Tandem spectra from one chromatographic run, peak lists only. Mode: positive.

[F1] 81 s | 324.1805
[209.117,70] [212.139,52] [223.107,49] [235.107,76] [236.091,81] [237.111,93] [251.103,67] [261.085,62] [263.103,73] [263.138,64] [265.081,67] [265.119,59] [279.097,247] [279.132,135] [280.117,71] [281.113,75] [289.082,99] [289.118,102] [307.092,436] [307.128,999] [308.077,70] [308.114,130]

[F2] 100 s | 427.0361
[212.054,29] [213.087,30] [216.085,20] [217.102,20] [239.102,32] [241.118,26] [244.081,38] [253.117,29] [269.113,804] [271.128,316] [283.127,31] [285.108,60] [299.123,123] [300.131,59] [332.120,22] [363.117,39] [381.125,26] [391.108,27] [409.120,37] [409.231,31] [412.008,20] [427.035,999]

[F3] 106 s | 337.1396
[202.087,11] [230.081,10] [261.126,12] [263.104,17] [273.087,12] [273.124,17] [274.108,12] [275.103,12] [275.138,31] [277.119,13] [291.099,42] [291.131,36] [292.120,12] [293.152,15] [301.119,35] [305.113,21] [309.111,16] [319.094,57] [319.129,256] [319.165,20] [320.109,24] [337.141,999]

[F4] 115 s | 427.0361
[203.078,25] [212.055,42] [213.087,36] [241.118,50] [244.082,41] [253.118,26] [257.077,29] [269.113,752] [271.128,305] [283.128,31] [285.107,54] [299.123,145] [300.131,62] [332.116,19] [363.123,47] [367.112,26] [381.124,22] [383.174,19] [391.111,34] [409.121,81] [412.009,22] [427.035,999]

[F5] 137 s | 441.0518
[217.094,22] [223.107,24] [226.071,32] [227.102,27] [240.087,19] [241.118,32] [251.103,19] [253.118,25] [255.133,18] [258.097,50] [259.092,19] [267.133,31] [271.092,46] [283.128,794] [284.132,21] [285.144,352] [297.144,37] [299.123,72] [313.139,141] [314.146,47] [426.027,22] [441.051,999]

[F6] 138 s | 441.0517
[217.094,21] [223.107,25] [226.071,34] [227.102,26] [241.117,30] [251.102,22] [253.118,29] [255.134,18] [258.097,46] [265.118,19] [267.133,33] [271.092,51] [283.128,797] [284.132,36] [285.144,366] [286.148,20] [297.143,40] [299.123,72] [313.139,136] [314.146,53] [426.029,21] [441.051,999]

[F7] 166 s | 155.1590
[91.054,165] [92.060,283] [121.098,770] [155.159,999]

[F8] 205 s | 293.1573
[105.033,37] [153.110,20] [171.120,904] [172.124,66] [262.107,27] [275.147,50] [293.157,999]

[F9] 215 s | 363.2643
[346.126,5] [363.264,999]

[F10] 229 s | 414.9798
[110.074,364] [141.865,340] [167.069,361] [168.036,351] [183.901,368] [191.070,354] [355.125,411] [371.157,396] [383.174,999] [397.138,993]

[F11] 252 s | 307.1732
[185.136,999] [186.140,81] [307.173,757]

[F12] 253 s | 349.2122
[304.226,10] [316.190,203] [317.115,11] [317.193,59] [349.215,999]

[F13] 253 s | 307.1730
[185.136,999] [186.139,80] [307.173,772]

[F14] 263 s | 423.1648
[82.097,29] [116.070,26] [123.960,25] [144.065,31] [293.117,27] [331.127,142] [345.142,52] [361.162,54] [363.153,85] [373.134,59] [377.170,51] [379.132,73] [379.172,37] [390.170,61] [391.146,78] [391.183,64] [404.239,28] [405.111,43] [405.161,175] [405.243,43] [405.282,37] [423.159,999]

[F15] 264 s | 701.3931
[701.391,999] [701.495,34] [701.542,33]

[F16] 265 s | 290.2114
[88.073,190] [88.079,74] [106.084,45] [106.091,9] [125.094,5] [128.068,8] [184.132,5] [190.159,48] [203.127,7] [229.143,189] [230.081,10] [230.116,6] [240.159,22] [244.096,9] [258.112,6] [258.169,8] [262.108,5] [272.091,10] [272.128,12] [272.184,12] [273.076,7] [290.213,999]

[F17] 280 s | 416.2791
[138.127,53] [177.150,50] [178.158,39] [190.158,232] [274.216,399] [370.273,39] [380.257,130] [384.215,53] [398.268,999]

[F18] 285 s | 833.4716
[833.468,999] [833.601,32] [833.664,38]

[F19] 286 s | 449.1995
[200.912,472] [282.118,480] [343.151,509] [345.782,465] [405.149,873] [405.191,522] [431.167,999]

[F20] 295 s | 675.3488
[55.048,5] [70.032,6] [101.865,6] [119.026,9] [120.081,8] [135.079,6] [176.107,217] [177.112,25] [182.153,11] [206.117,26] [210.823,6] [234.112,24] [250.048,6] [260.129,6] [295.907,7] [506.220,6] [509.185,10] [601.347,232] [602.346,43] [606.196,9] [611.407,6] [675.348,999]

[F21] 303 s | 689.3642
[184.073,7] [190.122,261] [191.126,32] [220.133,100] [221.136,12] [248.128,229] [249.130,24] [307.165,25] [533.284,8] [615.362,202] [616.366,68] [689.363,999]

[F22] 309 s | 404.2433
[135.079,23] [304.227,141] [344.222,999] [372.252,46]

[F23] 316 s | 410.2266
[154.086,9] [164.107,5] [208.133,6] [310.173,7] [372.252,17] [373.256,7] [410.227,999]

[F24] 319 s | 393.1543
[245.098,64] [273.111,32] [287.126,37] [291.118,29] [297.112,33] [297.145,31] [301.142,44] [311.162,26] [315.121,43] [315.158,27] [319.119,30] [329.138,28] [329.171,29] [333.134,43] [347.147,51] [349.161,39] [357.138,29] [357.168,26] [361.131,72] [375.140,76] [375.186,59] [393.149,999]

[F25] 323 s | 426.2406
[408.229,999]

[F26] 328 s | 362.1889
[110.057,12] [118.047,11] [192.069,24] [210.079,27] [280.190,30] [298.200,305] [319.872,8] [344.189,21] [362.189,999]

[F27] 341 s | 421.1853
[135.080,72] [229.122,51] [234.112,76] [245.117,50] [297.147,57] [301.109,48] [301.142,53] [315.157,62] [325.141,60] [329.138,63] [343.154,79] [345.133,52] [357.168,69] [361.131,59] [361.165,81] [375.181,69] [377.155,82] [389.116,66] [389.161,73] [403.126,51] [403.176,128] [421.189,999]

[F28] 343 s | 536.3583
[75.935,5] [81.033,6] [97.065,5] [109.064,6] [112.013,5] [126.932,6] [139.076,6] [338.773,6] [394.278,5] [404.313,9] [416.165,5] [444.171,6] [473.665,6] [482.321,9] [482.958,6] [500.333,38] [501.364,6] [504.199,12] [508.137,12] [518.347,173] [519.346,10] [536.364,999]

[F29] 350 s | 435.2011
[161.128,350] [255.100,356] [269.115,336] [297.112,348] [311.162,402] [329.137,428] [329.173,418] [343.116,341] [343.154,526] [353.174,401] [357.131,457] [357.168,597] [371.184,491] [373.163,575] [375.141,519] [375.181,398] [389.154,544] [389.197,385] [391.175,670] [403.135,999] [417.142,567] [417.198,744]

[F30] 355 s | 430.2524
[252.158,11] [290.132,10] [392.278,47] [393.282,17] [394.282,6] [430.253,999]

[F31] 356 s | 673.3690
[156.102,30] [176.106,410] [177.114,40] [206.117,54] [234.112,65] [585.352,335] [586.354,74] [673.368,999]

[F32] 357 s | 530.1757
[208.132,26] [216.174,49] [218.190,639] [276.195,209] [278.210,33] [302.209,46] [304.226,65] [316.226,999] [330.242,291] [346.198,43] [358.235,36] [358.271,62] [360.217,63] [361.099,30] [361.223,74] [374.232,62] [388.246,106] [402.259,32] [480.206,25] [492.213,40] [512.195,29] [530.183,223]

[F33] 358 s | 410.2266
[154.086,10] [164.107,10] [208.133,6] [310.174,7] [372.253,9] [380.217,5] [410.227,999]

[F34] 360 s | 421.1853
[145.133,57] [165.091,47] [269.153,39] [283.131,46] [297.148,49] [301.143,60] [311.164,51] [315.124,49] [315.158,42] [325.144,64] [329.139,60] [333.129,42] [343.154,74] [357.170,67] [361.165,75] [375.181,50] [377.156,57] [377.194,41] [389.116,63] [389.162,72] [403.174,108] [421.187,999]

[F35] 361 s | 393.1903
[203.106,66] [241.123,68] [273.112,76] [283.133,75] [287.128,74] [287.163,68] [301.144,73] [315.122,90] [315.159,108] [329.174,79] [333.134,91] [333.173,73] [343.153,87] [347.150,85] [347.183,71] [349.160,77] [357.170,87] [361.124,127] [361.167,83] [375.140,113] [375.181,146] [393.187,999]

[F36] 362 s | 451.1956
[159.081,34] [161.097,37] [177.092,41] [207.089,60] [235.095,63] [313.144,32] [327.159,34] [344.222,48] [355.156,33] [373.162,50] [376.248,82] [377.251,46] [389.158,44] [391.205,34] [407.166,61] [407.205,33] [418.257,34] [419.124,71] [419.171,64] [433.146,43] [433.190,51] [451.200,999]

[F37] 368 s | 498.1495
[176.144,23] [218.190,45] [229.182,95] [242.190,34] [270.222,65] [271.229,999] [272.234,72] [303.219,170] [328.191,36] [329.198,87] [337.174,33] [342.206,48] [371.245,85] [498.155,48]

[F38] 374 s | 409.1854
[109.064,63] [135.080,51] [187.112,50] [215.107,62] [215.126,71] [220.133,75] [234.125,56] [267.138,54] [271.133,58] [285.148,79] [313.145,69] [317.139,56] [331.154,72] [335.153,72] [349.126,52] [349.167,72] [363.182,69] [365.155,72] [377.114,102] [377.157,84] [391.178,123] [409.187,999]

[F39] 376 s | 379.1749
[241.085,47] [241.121,57] [245.116,46] [255.138,53] [259.095,49] [259.132,56] [273.147,64] [283.131,64] [287.127,54] [287.162,70] [301.142,138] [305.140,57] [315.159,77] [319.116,132] [319.152,109] [329.138,64] [333.169,98] [343.153,63] [347.113,67] [347.147,85] [361.164,114] [379.172,999]

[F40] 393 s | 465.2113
[109.065,499] [121.065,516] [125.059,591] [147.080,616] [151.076,572] [161.096,615] [167.070,616] [177.091,611] [181.087,492] [219.101,486] [241.123,537] [243.138,483] [313.143,545] [327.158,643] [359.188,499] [369.169,512] [387.180,502] [405.191,562] [421.179,856] [433.135,886] [433.190,999] [447.165,596]

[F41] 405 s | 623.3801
[133.100,33] [157.023,20] [162.838,23] [201.090,22] [208.216,21] [221.079,21] [248.216,21] [264.172,20] [271.092,21] [302.339,20] [373.211,345] [374.056,26] [382.902,22] [443.932,20] [459.221,20] [498.295,999]

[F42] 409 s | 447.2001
[163.076,33] [303.181,37] [309.149,34] [323.165,34] [341.175,36] [345.170,32] [351.159,38] [355.154,43] [355.192,39] [369.170,42] [369.207,31] [371.185,32] [373.201,31] [387.180,38] [401.235,33] [403.171,33] [403.212,63] [415.136,39] [415.177,67] [429.191,58] [429.240,75] [447.204,999]

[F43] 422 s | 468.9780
[169.013,58] [174.067,128] [175.075,52] [176.079,5] [186.016,20] [300.972,10] [324.063,7] [326.951,12] [342.073,11] [468.977,999]

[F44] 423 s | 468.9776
[169.013,55] [174.067,126] [175.075,52] [186.016,19] [300.972,11] [324.063,6] [326.951,12] [342.073,12] [468.977,999]

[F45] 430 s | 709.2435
[56.015,14] [138.176,14] [156.101,100] [184.072,26] [186.113,15] [203.085,14] [207.910,16] [221.788,14] [261.036,14] [272.307,15] [309.359,15] [342.149,16] [479.312,16] [490.497,14] [549.168,111] [550.169,25] [578.320,16] [603.665,17] [636.205,28] [650.225,18] [678.203,21] [709.238,999]

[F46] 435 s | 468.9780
[169.013,49] [174.067,105] [175.075,45] [186.015,15] [300.971,10] [324.061,6] [326.951,9] [342.072,14] [468.977,999]

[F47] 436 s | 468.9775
[169.013,48] [174.067,108] [175.075,45] [186.016,19] [300.971,11] [324.062,7] [326.950,12] [327.049,6] [342.073,11] [468.976,999]

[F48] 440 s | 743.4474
[50.011,30] [60.068,31] [86.932,29] [127.122,40] [135.116,34] [151.918,30] [165.092,29] [166.084,32] [206.065,104] [254.117,36] [331.191,35] [331.360,34] [411.079,33] [668.624,33] [693.223,36] [707.416,53] [721.464,33] [725.432,228] [743.446,999]

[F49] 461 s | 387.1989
[171.117,7] [239.144,7] [281.154,10] [284.258,43] [299.165,10] [299.199,7] [309.147,12] [309.181,11] [313.177,10] [323.164,7] [327.122,7] [327.159,11] [327.195,9] [341.175,8] [341.211,9] [343.189,10] [355.153,18] [355.191,8] [369.130,16] [369.165,17] [369.203,21] [387.201,999]

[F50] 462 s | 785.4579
[725.438,179] [726.432,57] [767.433,62] [785.456,999]

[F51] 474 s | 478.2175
[112.112,999] [238.215,83] [332.294,30] [350.304,493]

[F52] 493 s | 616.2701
[236.149,141] [470.346,270] [488.357,999] [488.417,29]

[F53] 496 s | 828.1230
[190.107,22] [346.185,107] [347.190,40] [373.208,25] [386.216,79] [387.219,22] [412.232,29] [458.274,20] [466.278,67] [467.283,25] [536.320,999] [537.323,472] [538.336,392] [539.339,185] [572.297,47] [573.302,25] [664.232,35] [700.208,23]

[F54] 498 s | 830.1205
[346.186,69] [373.208,36] [386.217,44] [466.278,114] [536.320,999] [538.333,524] [540.342,66] [574.295,51] [664.234,42] [666.248,26] [702.208,33]

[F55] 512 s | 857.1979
[184.074,32] [347.096,47] [363.087,37] [519.165,43] [531.255,266] [533.272,74] [559.198,28] [599.223,43] [624.590,23] [693.307,999] [695.322,291]

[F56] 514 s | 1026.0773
[132.102,32] [184.074,26] [190.107,50] [320.169,64] [360.199,57] [374.216,60] [400.230,65] [402.210,28] [404.229,33] [440.262,25] [442.241,25] [480.292,20] [482.273,40] [536.320,139] [606.362,999] [608.378,399] [642.340,70] [734.275,69] [736.282,28] [770.236,22]

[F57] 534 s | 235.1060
[111.053,180] [151.039,479] [152.042,15] [235.106,999]

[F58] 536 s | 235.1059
[111.053,174] [151.039,466] [235.106,999]

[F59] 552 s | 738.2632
[104.106,40] [132.102,102] [190.107,28] [192.123,68] [248.149,40] [320.169,20] [360.203,21] [400.233,57] [440.265,39] [480.293,70] [520.322,34] [574.372,999] [576.387,367] [610.352,45] [738.255,35]

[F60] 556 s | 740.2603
[104.106,27] [132.102,83] [190.107,32] [192.122,39] [248.148,20] [320.170,33] [360.200,24] [400.232,56] [401.236,22] [440.263,49] [441.267,21] [480.294,49] [481.297,25] [574.372,999] [575.375,538] [576.383,533] [577.390,193] [578.394,75] [612.348,56] [740.256,39]

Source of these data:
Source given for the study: environmental samples
Acquired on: LTQ Orbitrap Elite
Study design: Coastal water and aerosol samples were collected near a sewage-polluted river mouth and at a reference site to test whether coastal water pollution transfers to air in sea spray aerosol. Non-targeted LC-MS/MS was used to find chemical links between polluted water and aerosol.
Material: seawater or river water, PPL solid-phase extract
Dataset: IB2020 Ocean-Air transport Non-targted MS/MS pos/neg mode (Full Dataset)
